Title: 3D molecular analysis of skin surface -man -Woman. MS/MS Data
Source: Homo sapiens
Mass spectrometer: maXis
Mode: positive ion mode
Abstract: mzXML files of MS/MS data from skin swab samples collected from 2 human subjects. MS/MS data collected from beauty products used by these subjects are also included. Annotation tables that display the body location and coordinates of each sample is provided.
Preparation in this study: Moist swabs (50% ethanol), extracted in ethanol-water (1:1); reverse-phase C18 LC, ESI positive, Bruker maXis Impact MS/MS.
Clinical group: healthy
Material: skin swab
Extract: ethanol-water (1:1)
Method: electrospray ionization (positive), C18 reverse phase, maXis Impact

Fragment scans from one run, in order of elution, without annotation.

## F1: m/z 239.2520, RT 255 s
163.0756 100 / 77.9824 44 / 177.0792 40 / 141.0884 38 / 216.0798 37 / 185.1307 34 / 204.8289 34 / 105.0308 32 / 131.0038 32 / 178.9988 32 / 187.0361 30 / 220.1674 30 / 128.0712 30 / 207.0333 29 / 199.1478 28 / 164.0724 26 / 170.9766 23 / 167.0345 20 / 105.1022 12

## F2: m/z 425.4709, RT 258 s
423.2374 100 / 267.1525 79 / 123.0438 77 / 423.1971 77 / 238.0235 74 / 388.2375 74 / 252.1488 72 / 248.0737 69 / 270.0843 69 / 157.1010 67 / 277.1407 67 / 393.2208 66 / 311.2274 64 / 336.1786 62 / 355.1698 62 / 409.2263 62 / 394.2197 59 / 407.2002 59 / 287.1909 57 / 409.2626 56 / 393.2642 54 / 206.9790 51

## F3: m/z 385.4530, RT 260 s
367.1144 100 / 371.2396 80 / 175.0752 74 / 293.0846 74 / 264.0716 71 / 223.9092 70 / 255.0924 67 / 331.1880 67 / 234.0650 62 / 123.0437 59 / 160.9726 59 / 383.1167 59 / 383.2001 59 / 383.2702 58 / 187.0742 57 / 351.1201 57 / 174.1235 55 / 179.0547 54 / 263.0412 54 / 367.1983 54 / 117.0726 53 / 261.0827 53

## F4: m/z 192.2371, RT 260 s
119.0497 100 / 174.9863 40 / 120.9626 33 / 145.0175 30 / 110.9755 29 / 95.0883 28 / 105.0697 26 / 137.9908 26 / 91.0527 25 / 130.9790 25 / 113.0138 25 / 173.0254 25 / 134.0597 24 / 175.1150 24 / 135.1169 23 / 148.0428 23 / 176.0933 23 / 149.9674 23 / 176.0246 22 / 155.9684 21 / 111.8828 19 / 169.9740 19

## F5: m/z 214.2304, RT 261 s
168.0495 100 / 183.0737 87 / 155.0702 78 / 172.0948 65 / 111.0342 63 / 135.0106 57 / 153.0475 46 / 174.9860 33

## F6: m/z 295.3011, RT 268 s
160.1345 100 / 293.2282 54 / 169.0910 53 / 238.0458 51 / 162.0252 49 / 239.0877 47 / 179.1432 46 / 179.1113 44 / 215.0727 44 / 102.9555 43 / 165.0890 41 / 281.0409 40 / 119.0817 39 / 235.1247 38 / 279.2425 38 / 293.1266 36 / 293.1675 36 / 147.0788 35 / 164.2081 35 / 219.1745 34 / 194.1235 31 / 201.8025 30

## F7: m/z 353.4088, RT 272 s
351.2114 100 / 351.1778 35 / 251.1176 16 / 127.9006 16 / 182.8132 15 / 316.0527 15 / 277.1352 15 / 189.0177 15 / 316.2190 15 / 338.2110 15 / 137.0485 14 / 243.1135 13 / 278.2128 13 / 351.1216 12 / 106.0841 11 / 233.1806 10 / 151.0336 9 / 189.0670 9 / 337.1985 9 / 334.2090 8 / 320.2513 8 / 305.0776 7

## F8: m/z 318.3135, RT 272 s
188.0806 100 / 155.1053 96 / 140.0910 95 / 129.0876 91 / 313.2643 85 / 186.0803 80 / 219.9647 78 / 265.1798 76 / 111.0806 67 / 298.2728 67 / 157.0840 65 / 222.1183 65 / 316.2402 60 / 261.0324 55 / 313.1974 55 / 110.9737 47 / 299.1945 45 / 275.2074 38 / 300.7556 33 / 117.0000 31 / 316.1977 22

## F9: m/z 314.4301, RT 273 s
278.2406 100 / 296.2611 73 / 279.2470 45 / 280.1910 32 / 195.1646 28 / 248.2564 28 / 275.1281 28 / 276.2258 28 / 273.1350 28 / 122.1036 27 / 152.0550 27 / 299.1934 26 / 172.8165 26 / 196.0941 26 / 265.1474 26 / 227.8576 25 / 252.0774 25 / 281.2512 25 / 191.0063 24 / 201.1162 24 / 249.2387 24 / 295.2239 23

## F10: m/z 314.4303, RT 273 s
278.2446 100 / 279.2491 47 / 248.2343 38 / 265.1472 26 / 294.2099 23 / 271.0277 23 / 246.1102 19 / 285.1318 19 / 261.1030 19 / 281.0741 19 / 200.9976 18 / 255.1220 18 / 296.2211 18 / 117.0676 17 / 177.1620 17 / 246.2164 17 / 279.1859 17 / 220.0059 17 / 255.2046 17 / 95.0458 16 / 297.2631 16 / 276.2347 16

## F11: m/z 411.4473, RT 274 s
409.2657 100 / 296.2280 78 / 394.2407 78 / 356.2743 76 / 240.1626 73 / 377.2303 72 / 104.0790 69 / 215.0434 69 / 377.2581 66 / 114.0550 64 / 123.0773 64 / 193.0825 63 / 217.0703 61 / 355.1522 61 / 244.0978 58 / 176.0487 57 / 241.1596 57 / 388.2740 55 / 400.1812 55 / 125.0965 54 / 135.1172 54 / 145.0970 52

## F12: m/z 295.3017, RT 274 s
160.1329 100 / 161.1298 90 / 251.1016 63 / 123.0773 60 / 276.1983 57 / 137.0251 52 / 193.0769 52 / 257.2462 46 / 161.0919 45 / 278.2639 45 / 196.7940 44 / 264.1437 44 / 275.0388 43 / 276.2248 43 / 209.1178 41 / 293.1640 41 / 149.1273 40 / 187.0558 36 / 293.1367 33 / 107.0432 26 / 107.0659 26 / 209.2473 26
